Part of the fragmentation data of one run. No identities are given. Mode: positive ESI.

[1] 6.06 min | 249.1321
91.050|100 92.053|14 93.068|5 94.058|16 95.061|3 97.037|6 101.060|3 102.041|7 103.053|97 104.055|13 105.067|6 110.051|3 113.035|17 114.041|18 115.057|3 117.056|6 118.063|7 119.069|4 120.079|65 121.080|4 122.052|3 128.048|14 130.065|3 146.067|5 150.051|5 155.048|6 176.088|4

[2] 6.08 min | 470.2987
93.058|7 99.052|11 102.087|8 103.050|7 105.063|13 113.056|21 114.065|7 117.065|6 120.036|6 130.065|100 131.064|8 136.110|7 146.083|7 148.102|8 155.079|6 273.126|7 274.121|74 275.140|18 275.984|8 291.149|8 316.135|6 317.215|8 321.180|7 322.136|12 338.254|7 340.108|7 371.229|13 393.203|7 427.146|8 433.157|7 435.100|8 436.141|6 454.120|7 455.231|6 467.198|7 468.213|17

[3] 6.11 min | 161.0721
89.039|32 90.037|23 91.052|32 92.065|21 101.965|11 102.033|33 102.115|12 103.040|96 104.052|53 116.046|72 117.063|33 118.068|40 129.039|47 130.044|16 143.061|17 143.976|7 144.069|100 144.967|3 145.072|57

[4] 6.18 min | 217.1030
89.039|25 91.048|41 95.040|36 97.069|22 99.040|100 100.012|19 101.057|16 102.043|44 103.051|31 104.055|18 104.910|3 105.065|23 108.056|23 111.042|13 111.141|7 114.045|18 115.049|42 116.055|31 117.063|34 118.064|36 120.030|15 124.054|11 125.064|19 129.060|24 130.047|19 133.068|10 141.055|18 144.077|47 145.083|40 146.071|19 155.061|14 157.181|9

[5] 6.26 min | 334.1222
103.051|5 113.030|18 115.049|5 120.055|3 130.070|13 131.064|4 142.064|4 269.088|5 270.121|100 271.128|18 287.102|3 289.118|3 300.090|4 305.152|4 314.116|4

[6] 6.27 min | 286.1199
89.036|10 91.044|4 98.055|7 107.052|4 108.050|3 109.006|6 115.045|9 116.048|73 117.061|5 121.091|5 122.060|5 123.111|3 124.108|3 130.061|11 137.126|4 138.060|4 139.097|6 144.039|8 151.047|4 162.059|27 182.079|4 209.127|4 241.097|22 242.120|5 255.202|5 267.101|5 268.124|5 269.126|100 270.117|15 284.136|14 286.116|44

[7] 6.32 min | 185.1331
95.073|16 97.017|22 99.034|17 107.062|22 108.077|28 109.065|33 112.021|25 112.108|91 114.092|100 114.934|4 115.062|22 117.054|34 117.988|15 119.088|27 132.135|10 136.075|13 140.056|24 140.100|18 141.101|22 142.051|11 145.110|18 146.054|23

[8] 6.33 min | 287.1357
94.057|4 95.066|4 98.054|3 102.038|3 107.076|4 108.059|4 109.074|4 113.010|3 114.052|4 115.063|4 116.048|25 117.049|8 119.047|5 121.056|4 124.107|3 130.066|11 132.071|4 134.063|5 143.081|5 143.996|5 144.049|3 150.080|4 158.104|5 162.056|21 163.139|3 169.085|3 173.070|3 181.021|4 225.127|4 241.092|13 256.064|4 269.127|100 270.133|18 271.100|12 272.117|5 285.085|30

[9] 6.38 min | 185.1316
86.089|7 91.045|9 99.010|9 100.996|4 104.062|8 109.072|9 112.109|100 113.021|14 113.108|13 114.091|20 115.040|9 140.093|3 168.073|17 168.963|3 171.937|10

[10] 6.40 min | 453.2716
86.057|8 94.061|4 96.042|7 111.090|12 113.069|3 114.083|100 115.090|8 124.111|49 125.073|7 126.051|8 126.125|13 128.104|4 136.111|58 137.115|5 141.066|3 143.081|11 153.139|57 154.130|9 163.122|4 170.069|10 181.137|17 199.147|8 227.148|58 228.148|10

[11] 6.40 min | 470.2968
111.090|3 114.083|16 124.108|10 130.065|100 131.069|10 136.111|4 153.140|9 227.136|21 244.116|6

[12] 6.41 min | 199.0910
101.036|8 103.050|15 113.037|5 114.037|3 115.050|6 117.059|8 119.045|3 125.038|4 126.045|38 127.053|100 128.050|83 129.045|36 130.057|12 131.063|4 140.049|5 141.057|6 145.062|13 146.066|16 153.057|30 154.065|65 155.062|85 156.066|9 179.061|5 181.077|51 182.082|4

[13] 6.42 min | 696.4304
153.139|10 181.135|13 227.148|25 228.148|4 453.271|100 454.272|38 455.274|6

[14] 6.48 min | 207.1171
91.049|11 94.027|100 96.041|30 99.040|16 102.009|4 106.043|10 107.060|13 114.094|11 117.054|27 119.061|13 120.079|25 121.062|11 133.083|7 135.059|11

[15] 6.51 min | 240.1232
103.050|7 115.052|25 116.061|5 117.057|10 127.053|30 128.048|30 129.048|6 130.056|5 140.045|3 141.052|3 145.069|10 146.065|7 153.059|12 154.065|100 155.061|37 156.063|6 169.076|7 179.061|5 181.078|56 182.082|4 198.100|7

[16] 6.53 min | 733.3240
281.070|6 284.139|4 298.057|4 299.072|23 316.071|4 320.068|3 322.080|18 341.068|6 348.093|4 349.090|4 363.115|3 364.090|5 463.142|6 464.146|4 465.135|3 489.194|5 505.173|5 506.182|80 507.186|100 508.189|29 509.162|5 510.187|4 522.191|6 524.196|50 525.189|24 526.204|5 528.200|3 548.216|15 549.241|5

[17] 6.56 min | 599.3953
102.088|26 103.096|3 106.066|3 113.113|3 115.035|5 128.113|3 130.065|3 145.044|4 267.126|7 282.021|3 284.145|14 285.178|6 299.067|4 326.071|4 328.193|4 353.099|3 354.129|3 356.017|6 370.107|5 371.016|3 372.063|9 373.135|10 374.009|4 374.142|4 376.140|5 390.071|7 403.134|3 486.336|3 506.163|3 507.186|5 513.385|3 525.175|7 525.648|3 570.203|11 597.255|4 599.387|100

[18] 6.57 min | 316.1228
102.086|5 104.053|5 109.072|4 128.049|7 130.061|3 132.045|7 133.050|5 145.071|6 146.060|7 253.099|7 270.121|33 271.122|13 280.110|5 298.120|100 299.120|31 300.120|3

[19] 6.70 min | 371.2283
89.051|16 95.039|20 99.044|13 109.094|15 110.078|12 111.042|19 130.067|33 132.079|13 133.076|17 140.102|17 169.080|14 271.110|11 277.136|15 285.068|15 291.031|11 292.103|16 295.083|16 298.149|13 300.148|16 309.100|13 309.210|18 311.167|24 313.118|15 315.090|12 325.060|11 327.075|13 338.145|14 338.218|12 343.001|11 351.145|28 352.124|36 353.135|33 354.137|29 355.147|12 356.142|13 369.173|100

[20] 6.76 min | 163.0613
99.044|28 103.057|24 104.042|31 105.072|100 135.093|23

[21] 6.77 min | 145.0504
113.025|100 128.078|34

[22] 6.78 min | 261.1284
91.049|9 103.052|71 104.055|8 107.051|4 120.079|100 121.081|10

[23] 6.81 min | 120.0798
111.524|100

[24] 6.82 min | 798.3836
120.079|13 261.123|100 262.126|39 263.126|5 521.237|42 522.240|33 523.241|5

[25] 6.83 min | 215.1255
91.049|33 95.058|15 102.993|5 103.052|100 104.065|12 105.030|31 106.064|46 108.046|31 109.069|23 110.090|18 115.057|83 116.047|32 117.045|9 118.034|15 120.088|21 121.001|20 121.134|14 130.041|18 131.830|4 132.000|5 132.085|23 161.147|12 167.073|27 168.955|10

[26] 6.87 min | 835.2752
127.041|20 255.055|14 261.119|31 269.998|20 297.108|16 304.125|12 314.053|12 315.030|14 317.166|22 318.101|21 320.112|13 357.031|19 358.370|11 374.077|12 377.077|19 377.169|13 397.088|26 398.088|15 399.060|17 422.225|17 428.098|21 433.069|12 439.212|14 483.097|12 516.104|11 540.140|17 558.146|12 574.146|28 575.159|47 576.164|100 577.150|54 578.153|16 579.246|12 616.172|18 795.132|14 800.186|14

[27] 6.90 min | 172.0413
89.036|61 91.040|29 102.102|15 115.048|42 116.049|100 129.044|33 130.056|35 145.072|30

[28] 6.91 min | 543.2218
120.078|5 261.124|16 281.096|8 282.113|4 283.105|100 284.105|20 285.083|4 324.126|6 349.136|3 483.072|3 541.207|7

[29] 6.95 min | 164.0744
93.061|7 95.030|100 95.973|6 96.039|23 103.052|10 104.055|16 105.072|13 108.040|29 109.041|8 112.042|10 117.056|6 118.028|6 120.041|30 121.054|19 122.037|5 122.095|9 125.882|4 129.042|4 131.059|11 132.065|9 133.041|7 134.057|10 136.074|8 146.059|10 147.078|8 164.070|7

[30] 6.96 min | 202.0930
89.042|4 90.061|4 92.023|4 99.074|5 102.045|4 103.053|9 104.050|8 105.058|5 107.041|5 115.052|100 116.070|8 116.986|4 117.057|26 118.055|10 120.042|4 129.057|9 130.066|45 132.081|10 135.022|4 135.939|4 140.047|6 142.063|10 143.072|23 144.079|4 158.105|5 185.073|6

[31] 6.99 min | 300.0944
140.047|3 168.070|6 255.078|25 256.075|10 265.094|3 283.107|100 284.110|14 300.098|34

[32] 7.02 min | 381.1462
106.046|4 109.087|4 110.072|3 118.055|4 123.063|4 130.069|4 132.066|5 150.073|3 195.082|3 260.093|5 273.116|4 274.157|5 275.076|3 280.106|3 298.089|4 300.138|6 301.098|3 302.088|4 309.155|4 318.155|4 325.021|4 329.147|4 333.122|3 334.126|4 337.125|4 338.150|7 339.119|5 346.129|4 352.118|4 353.141|5 361.142|5 363.127|15 364.133|9 366.109|7 379.157|6 381.147|100

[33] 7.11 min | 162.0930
89.033|15 91.051|100 94.030|6 95.034|60 103.055|8 104.054|8 105.071|7 105.984|5 107.085|4 108.050|9 116.047|5 117.050|16 118.059|42 120.049|22 121.045|21 122.093|6 130.064|5 136.074|7 146.054|17

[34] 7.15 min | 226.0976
91.050|100 92.054|12 108.047|16 118.066|3 162.091|25

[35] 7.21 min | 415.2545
91.053|29 101.018|19 103.052|18 107.067|19 121.083|22 128.052|59 130.062|100 130.867|19 135.086|22 136.060|61 158.060|64 159.074|34 164.117|21 257.055|21 261.112|27 268.110|21 278.159|36 282.172|24 284.240|20 286.096|20 288.138|18 299.152|18 300.144|23 303.110|21 318.124|18 324.093|18 336.119|18 343.004|20 352.097|18 354.149|18 379.079|18 395.148|22 396.206|18 398.142|61 403.131|22 413.185|24

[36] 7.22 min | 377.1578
91.050|12 98.065|4 103.055|4 106.058|9 108.052|5 119.082|5 121.070|4 125.065|5 130.070|5 133.088|4 134.053|4 147.069|5 147.122|4 164.064|4 216.100|5 257.082|4 262.121|5 271.110|5 312.086|6 314.012|4 315.168|4 317.131|5 328.994|5 329.132|4 335.278|4 341.085|4 342.123|4 345.132|52 346.137|13 348.060|4 360.154|17 361.023|8 361.180|4 362.004|4 375.170|15 377.158|100

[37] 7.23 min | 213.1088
115.053|100 116.056|10 140.049|13 141.055|4 167.066|3 195.093|5

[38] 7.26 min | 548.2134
107.063|9 114.040|9 115.013|8 120.080|43 122.068|32 130.067|10 131.062|10 154.070|7 261.129|34 262.133|8 263.144|8 268.097|9 285.118|11 286.115|10 287.094|9 288.119|19 289.102|19 290.132|8 291.125|15 291.244|11 292.145|7 294.130|10 300.137|8 301.131|9 309.189|7 312.131|9 324.156|37 325.023|9 330.120|7 333.116|11 403.196|7 480.060|8 530.249|100 531.251|22 532.240|23 546.224|12

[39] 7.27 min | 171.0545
60.012|14 95.058|40 98.042|39 102.034|46 112.022|7 115.059|100 116.037|35 128.090|37 129.045|8 130.040|55 132.060|8 142.042|30 156.014|29 171.055|43

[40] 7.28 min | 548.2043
113.012|8 120.076|18 122.071|19 129.069|8 130.066|15 132.088|9 261.122|43 262.130|15 271.152|7 281.115|12 286.112|20 287.081|15 288.091|83 289.114|31 290.128|7 291.236|9 292.072|8 299.136|7 309.093|7 309.172|7 312.122|16 315.053|7 321.118|7 324.163|34 325.144|11 329.143|8 333.046|37 340.169|7 343.025|7 366.095|7 371.086|7 431.153|7 468.205|6 530.246|100 531.241|41 532.253|12

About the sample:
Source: Bacteria (unidentified marine isolate)
MS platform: micrOTOF-Q II
Extract: ethyl acetate
Medium: A1 liquid medium
Insecticidal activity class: C
Material: bacterial culture extract
Method: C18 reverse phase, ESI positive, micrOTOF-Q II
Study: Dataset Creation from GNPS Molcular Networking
